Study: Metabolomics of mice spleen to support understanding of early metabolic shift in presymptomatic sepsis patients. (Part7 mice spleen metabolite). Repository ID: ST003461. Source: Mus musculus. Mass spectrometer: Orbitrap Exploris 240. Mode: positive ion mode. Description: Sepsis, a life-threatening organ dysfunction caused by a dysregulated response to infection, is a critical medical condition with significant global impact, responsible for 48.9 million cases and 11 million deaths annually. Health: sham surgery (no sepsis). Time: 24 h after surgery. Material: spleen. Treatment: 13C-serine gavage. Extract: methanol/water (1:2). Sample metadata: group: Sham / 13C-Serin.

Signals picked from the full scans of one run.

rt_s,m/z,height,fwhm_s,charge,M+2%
405,251.139,2.7e6,3,1,-
406,279.170,9.4e6,5,1,-
406,281.150,8.6e6,3,1,2
406,303.132,3.1e6,3,1,-
408,277.155,1.0e7,3,1,-
410,245.186,5.7e6,3,1,-
410,170.118,3.9e6,3,1,-
411,279.170,3.0e7,3,1,2
411,580.277,3.3e6,3,1,-
412,487.259,3.4e6,3,2,-
412,470.240,3.3e6,3,2,-
414,159.065,6.2e6,3,1,-
414,236.113,4.9e6,3,1,-
415,313.155,5.2e6,3,1,-
415,309.181,5.1e6,3,1,-
415,217.107,4.7e6,3,1,-
415,245.186,1.0e8,3,1,1
415,267.168,1.4e7,3,1,-
415,489.365,9.4e6,3,1,-
415,146.118,6.7e6,3,1,-
416,318.181,4.3e6,3,1,-
417,759.652,3.4e6,3,2,-
417,759.903,3.0e6,3,-,-
418,279.170,8.0e6,3,1,2
420,344.254,5.2e6,3,1,-
422,736.864,8.0e6,3,2,-
425,259.202,1.3e7,3,1,-
427,344.254,3.5e6,3,1,-
429,352.160,2.8e7,3,1,3
429,275.113,1.4e7,3,1,2
429,357.116,5.5e6,3,1,-
431,209.201,6.8e6,3,1,-
433,251.185,2.9e6,5,1,-
433,293.186,9.3e6,3,1,-
433,218.211,4.5e6,3,1,-
433,315.168,3.2e6,3,1,-
435,183.078,4.7e6,3,1,-
436,161.096,4.2e6,3,1,-
439,163.133,1.9e7,3,1,-
439,107.070,8.5e6,3,-,-
